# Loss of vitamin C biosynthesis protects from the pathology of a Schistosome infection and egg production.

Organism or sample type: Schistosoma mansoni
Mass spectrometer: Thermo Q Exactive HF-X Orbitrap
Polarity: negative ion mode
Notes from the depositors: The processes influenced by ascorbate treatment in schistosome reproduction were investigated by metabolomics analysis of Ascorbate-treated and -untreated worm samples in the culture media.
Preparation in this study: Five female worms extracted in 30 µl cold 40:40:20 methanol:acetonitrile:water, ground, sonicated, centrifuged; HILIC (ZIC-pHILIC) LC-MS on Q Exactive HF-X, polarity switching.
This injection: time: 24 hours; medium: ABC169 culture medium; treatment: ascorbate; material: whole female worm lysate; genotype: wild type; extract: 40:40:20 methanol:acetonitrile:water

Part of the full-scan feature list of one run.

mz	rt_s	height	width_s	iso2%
596.255	177	1.3e5	8	-
169.098	178	3.1e5	27	-
94.998	178	1.9e5	10	-
869.611	178	1.9e5	17	-
111.045	178	1.7e5	43	-
199.073	178	1.5e5	25	-
225.088	178	1.1e5	20	-
145.068	178	8.7e4	10	-
166.051	179	1.1e6	18	-
165.041	179	1.1e5	16	-
201.113	179	9.5e4	23	-
892.608	179	8.6e4	6	-
152.986	180	5.1e5	22	-
217.119	180	4.4e5	33	-
167.837	180	2.8e5	22	-
94.963	180	2.0e5	27	-
239.202	180	1.5e5	36	-
141.924	180	1.1e5	11	-
169.051	180	1.1e5	8	-
133.051	180	8.5e4	8	-
156.001	181	4.3e5	40	-
253.015	181	1.8e5	28	-
185.155	181	1.5e5	113	-
136.045	181	1.3e5	6	-
167.058	181	1.1e5	41	-
83.025	182	4.2e5	5	-
289.070	182	2.0e5	20	-
944.639	182	1.4e5	11	-
121.033	182	1.2e5	9	-
144.075	182	8.9e4	9	-
572.300	182	8.8e4	7	-
294.083	184	2.8e5	15	-
157.051	185	4.4e5	42	-
233.022	185	4.1e5	28	-
846.624	185	2.3e5	23	-
626.340	185	2.0e5	34	-
162.866	185	1.9e5	46	-
176.039	185	1.5e5	22	-
174.955	185	1.4e5	30	-
308.187	185	1.2e5	27	-
135.064	185	1.2e5	11	-
112.040	185	1.0e5	9	-
135.025	185	9.0e4	8	-
231.033	186	1.3e6	30	-
95.980	186	5.2e5	30	-
217.014	186	1.4e5	16	-
155.037	186	1.1e5	16	-
135.048	187	1.8e6	11	-
76.970	187	1.2e6	40	-
215.982	187	4.2e5	22	-
175.038	187	3.1e5	25	-
96.977	187	2.9e5	23	-
132.868	187	2.8e5	14	-
72.993	187	2.8e5	24	-
197.063	187	2.7e5	18	-
309.054	187	2.4e5	25	-
203.104	187	2.3e5	14	-
253.128	187	1.4e5	10	-
211.028	187	1.2e5	20	-
241.145	187	1.2e5	18	-
236.096	187	1.1e5	8	-
166.054	188	1.8e6	55	-
217.048	188	1.8e6	30	-
137.940	188	1.7e6	24	-
293.080	188	1.6e6	19	-
218.103	188	7.2e5	39	-
158.871	188	6.5e5	11	-
143.035	188	4.6e5	44	-
173.046	188	4.0e5	42	-
189.041	188	3.6e5	24	-
231.135	188	2.6e5	9	-
164.072	188	2.2e5	34	-
160.869	188	2.0e5	22	-
178.072	188	1.9e5	11	-
225.424	188	1.8e5	13	-
844.608	188	1.8e5	30	-
144.992	188	1.8e5	18	-
167.020	188	1.5e5	32	-
99.020	188	1.4e5	20	-
135.459	188	1.4e5	18	-
134.633	188	1.3e5	17	-
239.060	188	1.3e5	74	-
583.381	188	1.3e5	11	-
242.176	188	1.3e5	8	-
916.608	188	1.2e5	22	-
309.280	188	9.6e4	27	-
129.028	188	9.1e4	31	-
138.941	188	8.7e4	10	-
298.943	189	9.5e5	10	-
346.133	189	5.2e5	28	-
122.025	189	4.1e5	14	-
315.082	189	3.1e5	14	-
173.950	189	2.9e5	9	-
179.056	189	2.8e5	10	-
94.964	189	2.1e5	16	-
208.986	189	1.9e5	14	-
894.623	189	1.8e5	22	-
146.025	189	1.8e5	41	-
198.054	189	1.8e5	25	-
175.948	189	1.7e5	10	-
170.997	189	1.5e5	19	-
194.046	189	1.5e5	9	-
244.131	189	1.4e5	15	-
342.146	189	1.4e5	19	-
249.981	189	1.3e5	22	-
596.255	189	1.3e5	10	-
285.207	189	1.2e5	7	-
250.145	189	1.0e5	30	-
411.008	189	9.1e4	13	-
252.124	190	6.0e5	22	-
156.998	190	3.0e5	9	-
353.065	190	2.4e5	9	-
352.042	190	1.5e5	11	-
105.019	190	1.4e5	13	-
158.046	190	1.4e5	27	-
87.060	190	1.3e5	26	-
471.131	190	1.2e5	14	-
595.289	190	1.2e5	23	-
189.113	190	1.1e5	14	-
142.026	190	8.9e4	8	-
137.940	192	1.7e6	15	-
135.051	192	4.1e5	9	-
160.868	192	3.4e5	16	-
79.957	192	2.3e5	7	-
299.027	192	1.9e5	35	-
135.059	192	1.8e5	13	-
151.903	192	1.7e5	10	-
223.028	192	1.6e5	39	-
112.023	192	1.5e5	15	-
795.574	192	1.4e5	10	-
135.103	192	1.4e5	22	-
154.966	192	1.4e5	33	-
438.299	192	1.1e5	10	-
108.022	192	9.9e4	5	-
234.566	192	9.7e4	9	-
248.587	192	8.7e4	11	-
219.028	192	8.7e4	8	-
99.045	193	1.8e6	11	-
96.970	193	6.3e5	20	-
391.005	193	5.2e5	17	-
237.092	193	4.7e5	30	-
623.320	193	3.2e5	17	-
218.052	193	3.0e5	18	-
279.233	193	2.6e5	39	-
249.084	193	2.5e5	7	-
100.012	193	2.2e5	25	-
564.137	193	1.9e5	16	-
274.120	193	1.9e5	17	-
240.161	193	1.5e5	19	-
157.006	193	1.1e5	17	-
88.264	193	1.1e5	9	-
625.337	194	6.7e5	18	-
470.128	194	3.3e5	17	-
841.580	194	1.7e5	39	-
150.028	194	1.7e5	34	-
201.125	194	1.6e5	7	-
88.263	194	1.6e5	19	-
154.087	194	1.4e5	26	-
198.954	194	9.9e4	29	-
375.031	195	1.4e6	17	-
353.044	195	9.5e5	13	-
597.305	195	8.3e5	22	-
602.329	195	2.7e5	16	-
508.304	195	2.4e5	13	-
255.238	195	2.1e5	10	-
285.271	195	1.4e5	16	-
599.051	195	1.3e5	22	-
117.929	195	1.3e5	19	-
77.885	195	9.0e4	13	-
270.102	196	1.2e6	62	-
130.944	196	1.0e6	16	-
135.049	196	5.4e5	16	-
353.036	196	4.7e5	7	-
94.998	196	1.8e5	15	-
242.070	196	1.6e5	13	-
313.165	196	1.5e5	15	-
624.323	196	1.4e5	10	-
279.085	196	1.3e5	18	-
179.029	196	1.3e5	18	-
126.020	196	1.3e5	23	-
613.336	196	1.2e5	18	-
112.004	196	1.2e5	10	-
147.030	196	1.2e5	9	-
87.030	196	1.2e5	14	-
435.052	196	1.0e5	11	-
282.252	196	9.9e4	25	-
247.112	196	8.8e4	14	-
149.024	197	1.6e6	40	-
124.991	197	1.1e6	18	-
148.906	197	4.9e5	9	-
234.065	197	2.5e5	19	-
173.958	197	1.6e5	36	-
169.087	197	1.4e5	10	-
202.109	197	1.2e5	18	-
127.040	198	1.8e6	16	-
83.050	198	3.9e5	14	-
132.923	198	2.4e5	11	-
232.925	198	1.7e5	19	-
212.060	198	1.3e5	28	-
242.176	198	1.2e5	10	-
